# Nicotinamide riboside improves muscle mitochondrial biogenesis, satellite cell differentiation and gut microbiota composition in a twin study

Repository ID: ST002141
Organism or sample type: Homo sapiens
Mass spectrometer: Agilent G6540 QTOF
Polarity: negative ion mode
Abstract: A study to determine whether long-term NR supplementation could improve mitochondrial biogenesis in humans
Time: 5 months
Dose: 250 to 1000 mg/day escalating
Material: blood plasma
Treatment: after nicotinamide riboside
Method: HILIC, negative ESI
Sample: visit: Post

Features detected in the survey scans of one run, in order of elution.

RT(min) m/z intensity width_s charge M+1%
3.94 643.005 8.1e2 7 - -
3.94 526.994 7.9e2 7 - -
3.94 881.005 7.9e2 27 - -
3.95 575.000 1.1e3 9 - -
3.95 314.991 1.0e3 7 - -
3.95 316.988 9.8e2 3 - -
3.95 384.994 9.7e2 9 - -
3.95 564.992 9.3e2 8 - -
3.95 330.993 8.8e2 7 - -
3.95 743.003 8.8e2 36 - -
3.95 444.996 8.6e2 4 - -
3.95 759.009 8.5e2 7 - -
3.96 747.002 1.1e3 17 - -
3.96 410.993 1.0e3 36 - -
3.96 681.000 9.0e2 48 - -
3.96 431.000 8.9e2 4 - -
3.96 228.991 8.8e2 21 - -
3.96 524.994 8.8e2 8 - -
3.96 418.990 8.5e2 5 - -
3.96 563.004 8.3e2 4 - -
3.96 806.999 8.0e2 23 - -
3.96 223.001 7.9e2 7 - -
3.97 456.996 1.2e3 46 - -
3.97 280.985 9.8e2 10 - -
3.97 696.997 9.2e2 21 - -
3.97 715.002 9.1e2 39 - -
3.97 466.993 8.9e2 10 - -
3.97 452.991 8.8e2 4 - -
3.97 594.994 8.5e2 19 - -
3.97 579.005 8.3e2 3 - -
3.97 717.006 8.2e2 17 - -
3.97 745.001 8.0e2 15 - -
3.97 320.997 7.8e2 10 - -
3.98 570.997 1.0e3 20 - -
3.98 693.004 9.7e2 21 - -
3.98 372.999 9.3e2 9 - -
3.98 596.998 8.3e2 7 - -
3.98 606.986 8.0e2 6 - -
3.98 703.002 7.8e2 13 - -
3.99 437.000 1.2e3 7 - -
3.99 567.003 1.0e3 6 - -
3.99 635.004 9.4e2 7 - -
3.99 799.002 9.0e2 26 - -
4.00 404.996 1.0e3 13 - -
4.00 530.993 1.0e3 12 - -
4.00 118.993 9.8e2 48 - -
4.00 278.989 9.4e2 7 - -
4.00 791.006 8.8e2 21 - -
4.01 623.000 1.1e3 9 - -
4.01 422.996 1.0e3 11 - -
4.01 476.993 9.8e2 17 - -
4.01 669.002 8.5e2 20 - -
4.02 420.999 1.1e3 9 - -
4.02 555.000 1.0e3 15 - -
4.02 396.994 1.0e3 46 - -
4.02 584.996 9.1e2 20 - -
4.02 517.002 8.5e2 8 - -
4.02 961.007 7.9e2 23 - -
4.03 344.988 1.1e3 4 - -
4.03 528.997 1.1e3 24 - -
4.03 552.997 9.6e2 28 - -
4.03 536.997 9.6e2 15 - -
4.03 527.001 9.2e2 4 - -
4.03 252.992 8.6e2 15 - -
4.03 510.995 8.5e2 4 - -
4.03 724.999 8.2e2 23 - -
4.04 490.995 1.2e3 40 - -
4.04 324.993 1.1e3 36 - -
4.04 342.991 9.8e2 17 - -
4.04 647.000 9.3e2 24 - -
4.04 519.002 8.4e2 15 - -
4.04 302.992 8.0e2 9 - -
4.04 915.007 8.0e2 26 - -
4.04 809.006 7.9e2 65 - -
4.05 617.001 9.8e2 39 - -
4.05 388.994 9.0e2 26 - -
4.05 542.995 8.9e2 36 - -
4.05 761.013 8.8e2 5 - -
4.05 402.993 8.3e2 22 - -
4.05 673.002 8.3e2 21 - -
4.05 164.072 8.3e2 4 - -
4.05 707.002 8.0e2 16 - -
4.05 447.001 7.9e2 4 - -
4.06 582.997 1.1e3 62 - -
4.06 615.000 9.6e2 34 - -
4.06 817.005 9.4e2 22 - -
4.06 468.996 9.2e2 14 - -
4.06 484.996 9.1e2 18 - -
4.06 849.008 9.0e2 34 - -
4.06 795.007 8.7e2 27 - -
4.06 789.005 8.7e2 48 - -
4.06 749.004 8.3e2 24 - -
4.07 274.995 1.2e3 5 - -
4.07 400.997 1.1e3 11 - -
4.07 761.004 1.1e3 18 - -
4.07 496.993 1.0e3 15 - -
4.07 713.004 9.8e2 15 - -
4.07 563.004 9.7e2 3 - -
4.07 608.999 9.4e2 28 - -
4.07 729.005 8.7e2 39 - -
